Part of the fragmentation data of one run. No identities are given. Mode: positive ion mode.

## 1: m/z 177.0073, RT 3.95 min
moz <- c(76.9979, 86.0026, 86.9979, 95.0091, 96.0073, 97.0009, 98.0005, 104.0146, 105.0143, 108.9968, 109.9902, 116.0078, 117.0030, 118.0012, 125.0102, 126.0102, 146.0074, 147.0071)
y <- c(4, 19, 16, 100, 27, 10, 4, 34, 16, 9, 5, 14, 15, 17, 7, 5, 4, 8)

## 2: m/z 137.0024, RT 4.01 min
moz <- c(77.9871, 78.0118, 79.0223, 86.0031, 86.9924, 87.9316, 87.9890, 88.0049, 95.0083, 95.0924, 95.9998, 97.0020, 99.0045, 104.0117, 105.0151, 109.9858, 116.0043, 116.1474)
y <- c(22, 10, 17, 24, 100, 14, 9, 9, 95, 7, 70, 11, 8, 33, 7, 9, 8, 10)

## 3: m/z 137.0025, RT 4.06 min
moz <- c(76.9943, 86.0001, 86.9695, 86.9925, 87.9254, 95.0080, 95.0458, 96.0003, 97.0015, 97.0404, 99.0091, 100.0018, 104.0138, 108.0134, 110.0601, 112.0084, 116.0056)
y <- c(15, 11, 9, 100, 6, 89, 5, 47, 10, 9, 4, 8, 9, 7, 7, 7, 17)

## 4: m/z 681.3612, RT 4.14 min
moz <- c(135.1145, 257.1574, 273.1477, 316.1658, 317.1730, 318.1754, 394.1795, 395.1861, 411.1821, 412.1909, 423.2750, 439.1731, 440.1775, 453.1912, 454.2010, 543.3286, 544.3408, 681.3585)
y <- c(14, 22, 56, 23, 40, 9, 10, 43, 42, 10, 8, 100, 31, 20, 8, 16, 17, 49)

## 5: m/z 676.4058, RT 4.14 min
moz <- c(99.0416, 107.0860, 133.0999, 135.1178, 138.0542, 153.1289, 157.1049, 163.1111, 168.0675, 173.0952, 175.1475, 186.0776, 191.1527, 193.1197, 193.1592, 194.1692, 204.0884, 538.2517)
y <- c(22, 18, 35, 93, 39, 21, 41, 18, 25, 18, 69, 33, 18, 17, 100, 20, 83, 23)

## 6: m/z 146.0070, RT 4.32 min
moz <- c(70.9565, 74.9361, 77.9884, 86.9878, 90.9469, 94.9707, 95.0086, 95.0657, 103.0542, 116.0095, 116.9680, 118.9042, 123.9667, 124.9908, 125.0110, 134.9204)
y <- c(9, 8, 12, 13, 9, 24, 100, 8, 10, 14, 15, 11, 10, 19, 13, 10)

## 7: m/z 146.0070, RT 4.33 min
moz <- c(71.9163, 74.9429, 80.0102, 86.0067, 86.9935, 89.9500, 95.0109, 100.9341, 104.0154, 105.9563, 108.9520, 116.0074, 125.9599, 134.9213)
y <- c(8, 7, 10, 8, 26, 10, 100, 5, 27, 12, 7, 7, 9, 15)

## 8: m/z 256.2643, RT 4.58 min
moz <- c(70.0730, 79.0213, 88.0683, 92.9465, 95.0144, 102.0912, 115.9711, 119.9597, 133.9584, 137.9249, 137.9745, 158.9494, 161.0927, 175.0086, 175.9100, 178.9409, 190.0052, 256.2634)
y <- c(4, 4, 4, 5, 4, 12, 6, 3, 4, 5, 8, 8, 6, 4, 3, 12, 6, 100)

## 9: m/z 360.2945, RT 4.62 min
moz <- c(79.0206, 105.0342, 125.0968, 135.1166, 155.9544, 156.1391, 163.0758, 172.9600, 194.8606, 228.8966, 230.9021, 240.2376, 247.2441, 265.2531, 271.8857, 282.2791, 282.8675, 283.2817)
y <- c(91, 14, 6, 14, 9, 9, 7, 7, 6, 8, 8, 8, 16, 8, 6, 100, 5, 14)

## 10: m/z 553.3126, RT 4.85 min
moz <- c(79.0190, 133.0847, 147.1171, 175.0161, 225.0420, 251.0465, 252.0525, 307.1092, 308.1122, 355.0746, 363.1249, 363.1727, 364.1775, 365.1815, 419.2356, 420.2399, 475.2987, 476.3050)
y <- c(6, 2, 5, 2, 7, 93, 8, 58, 6, 3, 7, 100, 13, 2, 63, 13, 28, 6)

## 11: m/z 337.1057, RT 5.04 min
moz <- c(83.0897, 91.0450, 95.0875, 103.0446, 119.0861, 121.1057, 154.9712, 161.1330, 193.0803, 200.9519, 224.7525, 252.9098, 254.1559, 256.8887, 313.8696, 320.3174, 326.8673, 337.1014)
y <- c(20, 10, 22, 13, 10, 10, 11, 11, 12, 13, 11, 10, 12, 12, 11, 15, 10, 100)

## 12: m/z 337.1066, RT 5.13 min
moz <- c(142.9978, 151.0752, 156.1334, 164.9997, 169.0334, 183.0285, 191.1044, 204.8903, 232.8825, 240.8949, 258.2764, 260.9361, 293.0748, 296.3378, 308.8992, 337.1018)
y <- c(5, 10, 6, 6, 3, 5, 6, 7, 3, 5, 4, 5, 4, 5, 4, 100)

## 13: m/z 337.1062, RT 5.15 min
moz <- c(94.0677, 100.0757, 105.0322, 122.9397, 135.0633, 152.9497, 154.9644, 170.9585, 204.8910, 205.8802, 212.9500, 226.0568, 272.8731, 279.1262, 296.3322, 308.8298, 326.9021, 337.1037)
y <- c(6, 8, 5, 5, 4, 12, 4, 4, 5, 5, 8, 4, 5, 5, 4, 5, 4, 100)

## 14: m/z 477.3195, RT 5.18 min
moz <- c(81.0177, 83.0851, 93.0681, 117.0608, 121.0639, 149.0278, 156.0305, 173.0042, 175.0086, 182.9791, 209.0436, 253.0761, 325.0287, 365.1937, 400.3203, 442.3017, 462.2168, 477.3206)
y <- c(1, 1, 2, 1, 1, 2, 1, 1, 1, 1, 2, 2, 1, 12, 1, 1, 1, 100)

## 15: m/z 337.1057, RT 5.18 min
moz <- c(79.0125, 134.0947, 149.0636, 154.9449, 162.9605, 196.8590, 197.0569, 200.8653, 204.8748, 205.8714, 249.1483, 250.9002, 256.2641, 306.0819, 307.0943, 337.1026)
y <- c(7, 10, 12, 12, 5, 6, 10, 8, 7, 6, 5, 11, 71, 10, 9, 100)

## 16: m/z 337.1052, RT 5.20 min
moz <- c(84.0582, 102.0888, 107.0877, 134.0964, 135.0980, 141.1075, 149.1380, 184.8920, 186.8701, 201.0382, 204.8882, 214.8726, 251.2541, 256.2602, 266.1841, 286.8948, 290.8896, 337.1062)
y <- c(15, 11, 8, 12, 8, 6, 18, 7, 11, 11, 7, 6, 9, 50, 14, 8, 8, 100)

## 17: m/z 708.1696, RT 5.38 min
moz <- c(73.0451, 225.0399, 227.0639, 268.0161, 285.0580, 287.0097, 299.0626, 301.0575, 302.0756, 304.0646, 357.0931, 358.0605, 359.0712, 360.0297, 360.0656, 374.0984, 673.5959, 708.1740)
y <- c(1, 2, 1, 1, 1, 1, 1, 1, 2, 1, 1, 1, 1, 1, 1, 1, 1, 100)

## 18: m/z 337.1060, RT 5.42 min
moz <- c(77.0369, 79.0230, 81.0679, 100.0754, 107.0865, 109.1013, 122.9358, 136.8766, 148.9787, 151.1451, 155.9989, 158.9424, 178.9492, 208.9294, 242.8560, 279.1555, 321.3186, 337.1054)
y <- c(8, 10, 24, 16, 11, 12, 10, 8, 12, 10, 8, 8, 11, 18, 10, 10, 8, 100)

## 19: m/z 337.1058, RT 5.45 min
moz <- c(71.0852, 83.0850, 97.0634, 121.1040, 139.9222, 149.1320, 155.9824, 169.0499, 170.9663, 184.9819, 207.1041, 216.9706, 233.9869, 257.1168, 266.2433, 267.2553, 276.9774, 337.1032)
y <- c(30, 13, 8, 21, 10, 11, 7, 9, 11, 13, 10, 9, 12, 11, 9, 7, 8, 100)

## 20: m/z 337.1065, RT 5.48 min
moz <- c(81.0676, 93.0718, 111.0788, 133.9745, 144.0798, 156.9432, 157.1036, 157.9039, 164.9684, 165.9026, 170.9653, 201.0795, 216.9933, 253.8761, 276.9716, 296.0309, 308.9859, 337.1046)
y <- c(17, 16, 26, 18, 18, 17, 24, 23, 16, 18, 18, 17, 20, 19, 19, 17, 19, 100)

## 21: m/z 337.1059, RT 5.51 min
moz <- c(71.0809, 97.1033, 135.0013, 143.9689, 153.9588, 155.9305, 155.9735, 167.0042, 170.9552, 200.8936, 218.9024, 231.8887, 242.8706, 269.8676, 290.8913, 296.3413, 308.9031, 337.1066)
y <- c(9, 11, 8, 8, 19, 7, 10, 10, 11, 10, 8, 10, 11, 10, 11, 9, 7, 100)

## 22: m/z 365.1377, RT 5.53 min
moz <- c(81.0261, 83.0627, 105.0324, 155.9512, 181.9207, 204.0871, 205.8858, 237.9702, 244.1031, 272.8842, 276.8686, 298.8810, 300.8683, 311.9749, 318.8993, 320.8753, 327.0051, 365.1372)
y <- c(5, 4, 7, 4, 4, 5, 4, 5, 4, 15, 6, 5, 13, 12, 4, 4, 8, 100)

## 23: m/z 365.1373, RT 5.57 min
moz <- c(119.0582, 155.9561, 193.0022, 227.8520, 244.0574, 251.1830, 252.0490, 252.8754, 274.8947, 282.8655, 284.2802, 284.3025, 290.8960, 300.8759, 301.8732, 311.9815, 326.9935, 365.1340)
y <- c(6, 9, 6, 6, 8, 6, 6, 7, 6, 10, 23, 34, 6, 13, 6, 9, 19, 100)

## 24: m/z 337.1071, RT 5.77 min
moz <- c(79.0201, 95.0840, 121.0985, 149.1393, 153.9916, 154.9451, 158.9519, 170.9620, 172.9571, 173.1332, 182.9512, 184.9597, 231.1514, 233.0008, 293.0025, 294.2776, 311.9311, 337.1096)
y <- c(7, 6, 6, 5, 7, 6, 3, 5, 6, 4, 6, 5, 5, 7, 4, 5, 8, 100)

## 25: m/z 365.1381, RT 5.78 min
moz <- c(117.9566, 152.9478, 214.8766, 243.0991, 272.8836, 276.8975, 286.8699, 287.3116, 300.8731, 302.8686, 304.8802, 314.0228, 322.9731, 324.2054, 326.9974, 335.0345, 343.0155, 365.1352)
y <- c(5, 5, 4, 16, 4, 7, 4, 4, 7, 4, 4, 6, 4, 6, 17, 6, 4, 100)

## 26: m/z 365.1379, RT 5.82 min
moz <- c(83.0856, 105.0457, 142.9471, 147.1140, 162.9909, 218.8695, 243.1002, 264.0766, 278.1462, 282.8684, 283.9877, 300.8819, 309.1189, 311.9751, 326.9944, 343.0277, 353.1197, 365.1369)
y <- c(8, 5, 10, 6, 5, 5, 4, 6, 5, 10, 7, 24, 4, 18, 7, 5, 4, 100)

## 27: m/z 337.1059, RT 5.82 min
moz <- c(93.9841, 102.9120, 106.9238, 133.0413, 136.9699, 140.9823, 170.1582, 170.9629, 175.9678, 178.9859, 180.9382, 198.9585, 200.0242, 217.9424, 273.9420, 296.3277, 321.3222, 337.1053)
y <- c(6, 6, 7, 6, 7, 7, 5, 6, 6, 9, 15, 9, 6, 7, 8, 6, 6, 100)

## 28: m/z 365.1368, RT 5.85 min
moz <- c(130.0327, 155.9505, 172.9623, 221.0001, 229.0412, 272.8820, 276.8773, 282.8736, 300.8792, 304.8802, 309.3062, 311.9829, 327.0025, 341.1612, 341.9957, 342.0272, 352.0170, 365.1387)
y <- c(6, 6, 8, 5, 5, 5, 6, 10, 9, 5, 5, 7, 15, 7, 9, 7, 6, 100)

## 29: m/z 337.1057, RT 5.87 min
moz <- c(105.0413, 109.0667, 117.9673, 124.9359, 128.1040, 142.9724, 145.9992, 150.9191, 152.0179, 152.9538, 154.9671, 155.9849, 186.0408, 200.9560, 212.9570, 228.0787, 237.0691, 337.1068)
y <- c(10, 9, 9, 9, 10, 8, 10, 10, 11, 34, 8, 18, 11, 8, 19, 12, 7, 100)

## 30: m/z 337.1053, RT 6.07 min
moz <- c(79.0204, 81.0668, 90.9739, 139.9266, 152.9514, 162.9482, 170.9577, 172.9552, 180.9281, 200.9520, 226.1588, 251.0025, 262.0735, 268.1262, 268.9351, 276.9854, 278.8803, 337.1061)
y <- c(12, 7, 7, 5, 7, 4, 6, 4, 5, 5, 12, 5, 7, 10, 5, 5, 7, 100)

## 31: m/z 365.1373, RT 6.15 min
moz <- c(123.0436, 154.9457, 155.9554, 159.9584, 169.9574, 198.8921, 200.0339, 237.8750, 243.1021, 253.3024, 274.8522, 282.8702, 300.8757, 301.8813, 311.9735, 318.8835, 326.9970, 365.1369)
y <- c(3, 8, 9, 5, 3, 4, 4, 3, 4, 4, 4, 5, 27, 3, 12, 4, 7, 100)

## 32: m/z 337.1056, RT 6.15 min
moz <- c(81.0668, 116.0736, 120.9234, 152.9512, 152.9827, 153.9643, 153.9887, 154.9492, 170.9619, 174.9930, 182.9442, 185.9967, 198.9585, 201.0589, 225.1092, 256.9759, 324.0075, 337.1046)
y <- c(3, 3, 5, 13, 4, 5, 7, 5, 4, 7, 4, 4, 4, 4, 6, 3, 6, 100)

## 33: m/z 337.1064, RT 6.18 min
moz <- c(105.0369, 134.0219, 154.9479, 172.9575, 182.9808, 184.9707, 185.0270, 187.9487, 190.8961, 209.1870, 212.9511, 266.2455, 276.9871, 294.3168, 296.2656, 309.2354, 332.9189, 337.1081)
y <- c(10, 8, 22, 5, 6, 6, 11, 10, 6, 17, 13, 12, 5, 7, 9, 8, 7, 100)

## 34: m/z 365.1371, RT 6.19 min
moz <- c(74.0957, 105.0414, 124.9367, 153.9611, 154.9480, 155.9552, 235.0989, 275.8998, 276.8740, 282.8693, 283.9822, 300.8795, 311.9758, 318.8935, 324.3536, 327.0034, 342.0173, 365.1373)
y <- c(4, 5, 5, 8, 6, 18, 5, 5, 6, 8, 7, 25, 14, 11, 6, 33, 13, 100)

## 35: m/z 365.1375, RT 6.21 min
moz <- c(153.9568, 155.9508, 179.0795, 228.9967, 231.0569, 251.0932, 268.9581, 272.8865, 282.8624, 283.9836, 300.8749, 311.9787, 327.0040, 336.9919, 342.0251, 347.1743, 352.9940, 365.1373)
y <- c(4, 5, 4, 6, 4, 4, 5, 6, 6, 7, 10, 15, 10, 7, 8, 4, 4, 100)

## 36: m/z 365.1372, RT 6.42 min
moz <- c(105.0334, 136.9307, 146.9811, 152.9467, 155.9526, 156.9432, 172.9629, 187.9438, 275.8393, 282.8683, 283.9665, 299.0087, 300.8752, 304.8781, 311.9694, 327.0005, 342.0181, 365.1381)
y <- c(4, 4, 4, 4, 5, 4, 7, 10, 4, 7, 8, 4, 15, 8, 14, 18, 14, 100)

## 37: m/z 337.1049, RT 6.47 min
moz <- c(105.9829, 134.0202, 151.9404, 152.9499, 153.9886, 154.9497, 155.9611, 155.9914, 171.0351, 180.9547, 180.9944, 183.9473, 198.9553, 201.0098, 213.9640, 276.9648, 286.8615, 313.1312)
y <- c(23, 38, 20, 100, 19, 25, 20, 20, 31, 18, 22, 24, 40, 21, 21, 23, 19, 18)

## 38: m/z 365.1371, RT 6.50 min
moz <- c(105.0352, 107.0491, 110.9326, 172.9611, 227.8396, 244.0611, 268.9567, 271.8961, 283.9643, 300.8789, 301.8793, 311.9473, 311.9768, 318.8963, 326.9991, 327.9909, 342.0106, 365.1355)
y <- c(5, 4, 4, 10, 5, 6, 6, 5, 6, 31, 4, 8, 7, 5, 18, 5, 6, 100)

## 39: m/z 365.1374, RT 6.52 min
moz <- c(139.9236, 143.9168, 154.9458, 155.9620, 158.9434, 193.0273, 207.8956, 218.9512, 228.8767, 243.0991, 297.9959, 300.8792, 311.9791, 321.9641, 326.9963, 337.0066, 342.0240, 365.1325)
y <- c(7, 6, 12, 13, 5, 7, 6, 5, 5, 9, 17, 19, 11, 6, 37, 7, 14, 100)

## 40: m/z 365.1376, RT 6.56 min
moz <- c(155.9569, 162.9901, 190.1328, 194.8444, 228.9255, 233.9032, 243.0918, 244.0677, 282.8690, 294.1354, 300.8804, 302.8734, 311.9814, 312.9843, 326.9984, 342.0217, 347.1585, 365.1386)
y <- c(4, 5, 4, 4, 4, 5, 4, 5, 5, 5, 11, 4, 17, 9, 28, 11, 5, 100)

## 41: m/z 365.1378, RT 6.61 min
moz <- c(139.9238, 158.9496, 162.9942, 182.9554, 184.8916, 274.8931, 283.9772, 290.8923, 300.8759, 311.9673, 312.9812, 324.3925, 326.0092, 326.9986, 336.9943, 342.0182, 343.4012, 365.1356)
y <- c(10, 6, 7, 5, 5, 5, 7, 5, 8, 12, 5, 6, 6, 27, 9, 11, 5, 100)

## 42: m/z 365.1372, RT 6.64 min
moz <- c(82.9449, 86.0952, 104.9094, 105.0335, 140.9583, 154.9733, 155.9554, 243.1562, 253.9035, 254.8794, 272.8761, 283.8444, 283.9698, 300.8801, 311.9773, 326.9955, 341.9937, 365.1362)
y <- c(4, 5, 5, 6, 5, 5, 4, 4, 4, 4, 5, 5, 9, 6, 19, 28, 4, 100)

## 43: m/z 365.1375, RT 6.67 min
moz <- c(97.0971, 154.9492, 164.0771, 166.9491, 175.0730, 232.8790, 256.8729, 262.8815, 272.8884, 294.0833, 300.8799, 301.8884, 311.9739, 320.8978, 326.9968, 336.9940, 342.0227, 365.1372)
y <- c(3, 4, 3, 8, 4, 5, 3, 4, 7, 5, 27, 9, 15, 3, 22, 6, 5, 100)

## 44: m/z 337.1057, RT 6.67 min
moz <- c(79.0234, 107.0724, 122.9424, 132.9868, 151.0356, 152.9594, 154.9625, 170.9584, 172.9580, 198.9578, 199.0257, 199.9666, 212.9582, 213.0160, 216.9698, 228.9471, 258.9803, 337.1071)
y <- c(8, 7, 14, 15, 7, 14, 10, 12, 7, 9, 12, 20, 15, 7, 7, 8, 7, 100)

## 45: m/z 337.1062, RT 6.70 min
moz <- c(145.0173, 152.9511, 153.9718, 154.1301, 154.9969, 156.0026, 164.9593, 170.9638, 180.9464, 182.9450, 192.9872, 224.8961, 230.9631, 235.1281, 259.9669, 273.0120, 327.0275, 337.1069)
y <- c(8, 17, 13, 8, 7, 12, 8, 10, 11, 10, 10, 10, 7, 7, 7, 8, 10, 100)

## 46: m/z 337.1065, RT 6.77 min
moz <- c(123.9271, 148.9570, 152.9508, 152.9855, 153.9438, 154.9471, 154.9782, 155.9902, 165.9871, 195.8785, 198.9555, 212.9540, 226.1557, 230.9645, 256.9793, 263.0051, 268.9661, 337.1060)
y <- c(4, 5, 29, 8, 3, 4, 7, 14, 9, 6, 11, 6, 6, 8, 3, 5, 5, 100)

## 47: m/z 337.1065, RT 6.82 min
moz <- c(79.0211, 90.9754, 113.9608, 148.0858, 152.9501, 153.9568, 154.0001, 154.9460, 155.9857, 166.9409, 170.1842, 172.9685, 181.1025, 185.9474, 191.0673, 198.9518, 212.9532, 222.8820)
y <- c(41, 59, 54, 52, 40, 96, 64, 44, 68, 47, 49, 72, 40, 74, 44, 39, 100, 55)

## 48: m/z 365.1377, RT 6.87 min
moz <- c(92.0461, 124.9426, 142.9823, 149.0114, 154.9476, 212.8580, 238.8717, 244.0626, 256.8834, 300.8781, 309.9962, 311.9747, 321.9677, 326.9729, 327.0028, 336.9923, 342.0147, 365.1396)
y <- c(5, 9, 6, 8, 5, 6, 4, 4, 5, 16, 7, 17, 6, 5, 39, 6, 8, 100)

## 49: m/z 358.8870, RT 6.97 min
moz <- c(91.0532, 122.9409, 137.9234, 152.9515, 153.9579, 156.9487, 166.9378, 170.9599, 225.8510, 228.8978, 252.8786, 270.8879, 271.8877, 280.8725, 288.8950, 298.8803, 316.8980, 328.3106)
y <- c(11, 19, 14, 38, 37, 17, 11, 12, 11, 10, 11, 28, 17, 30, 24, 100, 11, 10)

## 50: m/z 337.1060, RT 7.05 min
moz <- c(79.0225, 90.9744, 102.9126, 121.9210, 135.9432, 152.9564, 153.0005, 153.9891, 154.9489, 155.9448, 155.9681, 156.9541, 170.9621, 184.9775, 198.9547, 258.9583, 279.1931, 337.1069)
y <- c(13, 9, 8, 9, 10, 7, 7, 8, 8, 14, 8, 13, 29, 7, 8, 17, 6, 100)

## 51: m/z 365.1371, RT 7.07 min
moz <- c(83.0868, 161.0103, 169.9162, 184.8883, 226.9475, 230.8683, 243.1029, 244.0663, 274.8972, 283.9788, 311.9846, 326.9992, 328.0058, 336.9325, 337.0120, 338.0030, 342.0185, 365.1386)
y <- c(6, 6, 4, 5, 4, 4, 6, 8, 4, 5, 5, 14, 5, 5, 5, 4, 10, 100)

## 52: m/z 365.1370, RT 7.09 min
moz <- c(145.0481, 151.0674, 164.9902, 181.9788, 188.9308, 206.8677, 223.8249, 229.0835, 243.1015, 255.1452, 268.9573, 300.8755, 308.3653, 311.9748, 318.8858, 327.0035, 343.0220, 365.1362)
y <- c(5, 5, 6, 5, 4, 4, 7, 6, 13, 5, 7, 7, 6, 18, 12, 28, 5, 100)

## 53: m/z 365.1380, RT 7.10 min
moz <- c(92.9815, 151.0976, 161.0198, 162.9991, 215.0273, 243.0911, 261.0588, 272.8769, 273.8495, 282.8691, 288.8707, 300.8741, 311.9733, 326.9996, 336.9970, 342.0234, 347.1736, 365.1348)
y <- c(5, 4, 6, 8, 4, 9, 4, 4, 7, 5, 6, 11, 15, 9, 7, 9, 4, 100)

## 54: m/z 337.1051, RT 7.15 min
moz <- c(83.0842, 122.9407, 124.9336, 130.1487, 140.9281, 152.9501, 154.9756, 155.9861, 163.9407, 165.0872, 169.0822, 173.9720, 198.9562, 232.9881, 258.9576, 272.2081, 314.9030, 337.1015)
y <- c(7, 8, 7, 8, 10, 8, 20, 8, 7, 7, 14, 7, 10, 24, 10, 7, 14, 100)

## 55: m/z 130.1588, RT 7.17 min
moz <- c(88.9541, 130.1553)
y <- c(20, 100)

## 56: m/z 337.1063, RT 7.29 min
moz <- c(132.9915, 133.9321, 154.9591, 155.9870, 170.9448, 172.9555, 197.0219, 208.0408, 230.9658, 259.9587, 268.9945, 277.1230, 309.0341, 337.1031)
y <- c(11, 10, 11, 4, 9, 9, 7, 5, 6, 13, 16, 5, 9, 100)

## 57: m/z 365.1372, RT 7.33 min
moz <- c(95.0876, 140.9762, 180.0569, 219.0607, 238.8841, 245.1167, 283.9895, 297.9919, 298.1284, 300.8820, 304.8782, 309.0038, 311.9782, 326.9969, 336.9967, 342.0251, 342.9597, 365.1339)
y <- c(6, 6, 5, 5, 7, 4, 11, 8, 6, 11, 4, 6, 46, 26, 4, 6, 7, 100)

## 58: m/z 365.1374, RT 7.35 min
moz <- c(106.0509, 153.9565, 164.9496, 171.9708, 185.0423, 242.9034, 282.8708, 283.9784, 300.8849, 311.9783, 312.9774, 321.9559, 326.9984, 328.0071, 336.9920, 344.3680, 352.0187, 365.1376)
y <- c(5, 4, 4, 4, 5, 7, 11, 6, 8, 25, 9, 6, 29, 5, 8, 6, 7, 100)

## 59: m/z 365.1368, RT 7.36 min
moz <- c(106.0099, 123.0794, 229.0123, 230.9987, 244.0560, 263.8899, 268.9550, 282.8641, 283.9418, 283.9721, 300.8771, 307.1508, 309.9811, 311.9764, 312.9890, 327.0034, 342.0066, 365.1346)
y <- c(6, 5, 7, 5, 7, 4, 7, 7, 5, 9, 15, 6, 9, 34, 4, 17, 4, 100)

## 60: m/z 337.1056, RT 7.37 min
moz <- c(121.9288, 122.9388, 152.9550, 154.9662, 164.9649, 181.0822, 198.9559, 212.9622, 219.1067, 263.0212, 267.9017, 337.1062)
y <- c(6, 7, 9, 20, 8, 6, 8, 11, 9, 5, 9, 100)

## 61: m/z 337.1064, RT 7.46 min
moz <- c(122.9393, 123.0793, 132.9842, 144.0367, 152.9409, 165.9846, 169.9671, 180.9400, 198.9563, 230.8761, 232.1087, 258.9416, 295.2833)
y <- c(46, 55, 77, 98, 100, 41, 92, 47, 80, 30, 29, 45, 57)

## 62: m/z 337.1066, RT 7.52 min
moz <- c(132.9863, 140.0357, 153.9641, 154.9667, 155.9862, 161.0170, 182.9476, 189.0060, 196.9475, 212.9582, 279.1251, 296.3333, 337.1049)
y <- c(11, 6, 8, 22, 18, 9, 8, 6, 8, 8, 7, 8, 100)

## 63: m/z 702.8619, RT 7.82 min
moz <- c(80.9284, 89.0618, 90.9771, 158.9657, 215.7856, 226.9505, 294.9388, 295.0701, 352.8795, 362.9281, 363.9391, 411.8130, 430.9275, 469.1315, 475.7674, 507.2932, 525.1453, 591.7608)
y <- c(10, 9, 57, 55, 14, 100, 12, 8, 8, 37, 9, 11, 13, 9, 10, 11, 8, 8)

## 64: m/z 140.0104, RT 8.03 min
moz <- c(78.9944, 80.9939, 88.9914, 89.0059, 96.9696, 97.0075, 99.0037, 100.9964, 110.0110, 111.9804, 118.9916, 119.0143, 119.9964, 122.9688, 124.9634, 125.0008, 125.9616, 126.9817)
y <- c(60, 45, 15, 7, 6, 100, 85, 14, 5, 5, 12, 6, 6, 7, 31, 6, 6, 10)

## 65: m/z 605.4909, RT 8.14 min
moz <- c(137.9213, 152.9473, 154.9433, 155.9345, 168.9621, 170.9577, 173.9450, 188.9688, 266.9280, 527.4797, 536.4802, 544.4886, 545.4904, 545.9930, 546.4938, 565.9630, 566.4775, 575.4888)
y <- c(9, 54, 7, 11, 6, 100, 8, 17, 6, 6, 8, 6, 96, 17, 23, 13, 6, 20)

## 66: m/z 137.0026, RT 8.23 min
moz <- c(72.9372, 77.9883, 79.0207, 80.0107, 86.0013, 86.9938, 87.9953, 95.0085, 95.9988, 96.9994, 99.0097, 104.0139, 106.9762, 109.0032, 109.9579, 109.9870, 116.0063, 125.0125)
y <- c(4, 23, 7, 6, 16, 67, 10, 86, 100, 7, 4, 38, 5, 6, 4, 13, 7, 5)

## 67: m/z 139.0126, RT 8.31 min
moz <- c(74.0128, 78.0146, 78.9973, 79.0216, 86.0063, 86.9930, 87.9946, 88.9901, 95.0097, 96.0019, 97.0077, 98.9945, 104.9597, 108.0098, 109.0116, 118.0169, 119.0200, 122.9703)
y <- c(3, 2, 29, 7, 3, 3, 2, 10, 7, 3, 100, 4, 10, 2, 4, 13, 2, 9)

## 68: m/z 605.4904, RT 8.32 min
moz <- c(137.9240, 150.9496, 152.9480, 153.9402, 154.9445, 155.9345, 170.9571, 173.9448, 188.9651, 489.4834, 527.4786, 536.4859, 545.4884, 545.9836, 566.4879, 566.9922, 575.4896, 575.9954)
y <- c(5, 7, 48, 5, 5, 20, 100, 6, 15, 5, 5, 6, 62, 23, 8, 7, 11, 5)

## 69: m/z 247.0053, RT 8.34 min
moz <- c(81.0155, 90.9025, 108.9135, 125.0018, 125.9725, 140.9963, 143.0115, 143.9821, 153.8908, 153.9375, 159.0060, 168.9188, 168.9903, 171.9044, 186.9271, 187.0017, 189.9138, 204.9379)
y <- c(6, 17, 8, 27, 8, 24, 53, 43, 14, 6, 100, 21, 39, 47, 48, 85, 10, 5)

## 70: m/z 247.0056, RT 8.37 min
moz <- c(90.9041, 108.9114, 125.0030, 126.9265, 140.9956, 141.0146, 143.0118, 143.9814, 153.8931, 159.0076, 166.9965, 168.9186, 168.9910, 170.8943, 171.9057, 179.0662, 186.9279, 187.0026)
y <- c(7, 6, 13, 5, 16, 5, 41, 36, 21, 100, 5, 22, 27, 5, 35, 4, 46, 42)

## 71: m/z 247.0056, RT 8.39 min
moz <- c(97.0090, 99.0015, 125.0014, 125.9716, 126.9242, 140.9967, 143.0135, 143.9834, 153.8939, 157.0115, 159.0080, 168.9184, 168.9913, 171.9042, 186.9276, 187.0020, 189.9155, 204.9388)
y <- c(3, 4, 18, 5, 6, 10, 26, 33, 17, 4, 100, 31, 20, 35, 46, 46, 11, 4)

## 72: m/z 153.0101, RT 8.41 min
moz <- c(76.9654, 78.9972, 79.0199, 88.9919, 90.9475, 97.0074, 101.0138, 108.9591, 108.9891, 109.0130, 110.0196, 118.0172, 122.9671, 123.0075, 139.0021, 140.9789, 141.0171, 141.9893)
y <- c(5, 27, 5, 8, 9, 100, 10, 5, 13, 6, 17, 9, 6, 10, 5, 18, 10, 11)

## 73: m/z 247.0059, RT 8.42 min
moz <- c(90.9017, 92.9015, 125.0042, 125.9703, 140.9945, 143.0115, 143.9447, 143.9849, 153.8930, 159.0063, 161.0036, 168.9180, 168.9912, 171.9048, 185.0077, 186.9280, 187.0021, 189.9144)
y <- c(7, 5, 16, 5, 16, 40, 5, 37, 15, 100, 5, 13, 37, 33, 6, 38, 60, 9)

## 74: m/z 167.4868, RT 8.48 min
moz <- c(72.9347, 79.0197, 90.9467, 97.0097, 100.0014, 100.9905, 101.9981, 108.0171, 109.0044, 109.9889, 120.9794, 123.9906, 134.9548, 138.0169, 138.9902, 141.0170, 150.9498, 152.9674)
y <- c(27, 15, 16, 52, 78, 27, 100, 40, 24, 15, 19, 15, 61, 29, 23, 13, 21, 36)

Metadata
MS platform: Maxis II HD Bruker q-TOF
Preparation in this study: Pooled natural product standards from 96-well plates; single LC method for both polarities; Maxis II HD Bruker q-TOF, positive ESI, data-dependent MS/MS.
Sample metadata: run type: standard
Project: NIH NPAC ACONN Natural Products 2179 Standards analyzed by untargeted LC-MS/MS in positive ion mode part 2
